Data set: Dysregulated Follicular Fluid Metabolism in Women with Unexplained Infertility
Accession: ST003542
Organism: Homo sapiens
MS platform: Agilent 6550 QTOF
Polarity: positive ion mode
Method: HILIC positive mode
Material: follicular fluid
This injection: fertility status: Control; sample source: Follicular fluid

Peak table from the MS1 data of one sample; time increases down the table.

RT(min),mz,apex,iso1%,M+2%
10.62,304.080,5.2e3,-,-
10.62,367.236,2.4e3,-,-
10.62,488.248,2.4e3,-,-
10.67,412.225,4.6e3,-,-
10.67,282.150,3.5e3,-,-
10.73,339.196,5.5e3,-,-
10.73,481.248,5.2e3,-,-
10.73,313.142,4.6e3,-,-
10.73,146.090,2.6e3,-,-
10.79,324.159,6.7e3,-,-
10.79,248.109,2.4e3,-,-
10.84,424.227,1.2e4,-,-
10.84,309.096,9.1e3,-,-
10.84,449.250,3.8e3,-,-
10.84,413.239,3.0e3,-,-
10.84,449.203,2.5e3,-,-
10.84,280.175,2.5e3,-,-
10.84,300.199,2.4e3,-,-
10.90,253.156,4.2e3,-,-
10.90,219.087,3.6e3,-,-
10.90,432.274,2.9e3,-,-
10.90,548.308,2.7e3,-,-
10.96,402.128,2.8e3,-,-
10.96,517.277,2.3e3,-,-
11.01,331.090,4.2e3,-,-
11.01,123.054,3.5e3,-,-
11.01,312.163,3.5e3,-,-
11.01,542.061,2.7e3,-,-
11.01,152.053,2.5e3,-,-
11.07,367.138,3.7e3,-,-
11.07,290.158,3.2e3,-,-
11.07,141.065,2.7e3,-,-
11.13,555.325,2.3e3,-,-
11.18,307.130,4.7e3,-,-
11.18,389.148,2.6e3,-,-
11.18,296.206,2.4e3,-,-
11.18,195.121,2.4e3,-,-
11.24,357.167,4.1e3,-,-
11.24,194.084,3.2e3,-,-
11.24,225.169,2.4e3,-,-
11.29,242.196,2.6e3,-,-
11.35,449.248,3.8e3,-,-
11.41,470.248,3.0e3,-,-
11.41,358.141,2.5e3,-,-
11.46,447.186,2.2e3,-,-
11.51,302.184,2.4e3,-,-
11.57,251.077,7.0e3,-,-
11.57,538.304,5.1e3,-,-
11.63,408.199,6.2e3,-,-
11.63,255.103,4.4e3,-,-
11.63,479.246,3.0e3,-,-
11.63,308.090,2.3e3,-,-
11.68,491.285,3.5e3,-,-
11.68,609.349,2.9e3,-,-
11.68,290.071,2.4e3,-,-
11.74,347.132,5.8e3,-,-
11.74,282.148,3.3e3,-,-
11.74,552.313,2.7e3,-,-
11.74,548.308,2.7e3,-,-
11.74,717.109,2.6e3,-,-
11.74,215.148,2.2e3,-,-
11.80,412.249,7.6e3,-,-
11.80,328.172,4.4e3,-,-
11.80,611.321,2.8e3,-,-
11.80,387.167,2.5e3,-,-
11.85,276.142,8.5e3,-,-
11.85,381.186,7.6e3,-,-
11.85,325.143,5.2e3,-,-
11.85,427.210,3.5e3,-,-
11.85,371.214,2.9e3,-,-
11.85,388.248,2.3e3,-,-
11.85,209.138,2.2e3,-,-
11.91,339.183,5.8e3,-,-
11.91,549.301,4.5e3,-,-
11.91,491.294,3.8e3,-,-
11.91,550.314,2.5e3,-,-
11.91,331.059,2.3e3,-,-
11.97,146.087,3.1e3,-,-
12.02,331.143,3.0e3,-,-
12.02,378.212,2.9e3,-,-
12.02,362.211,2.5e3,-,-
12.02,317.189,2.4e3,-,-
12.02,362.102,2.3e3,-,-
12.08,418.167,2.4e3,-,-
12.13,127.104,2.8e3,-,-
12.19,496.245,1.1e4,33,-
12.19,382.200,7.1e3,-,-
12.19,267.114,6.0e3,-,-
12.19,491.285,3.8e3,-,-
12.24,184.071,8.1e3,-,-
12.24,549.267,3.8e3,-,-
12.24,152.054,2.8e3,-,-
12.24,319.165,2.6e3,-,-
12.24,520.287,2.5e3,-,-
12.24,400.206,2.3e3,-,-
12.24,563.318,2.3e3,-,-
12.30,399.209,4.1e3,-,-
12.30,117.090,3.4e3,-,-
12.30,376.225,2.6e3,-,-
12.35,217.048,8.3e3,-,-
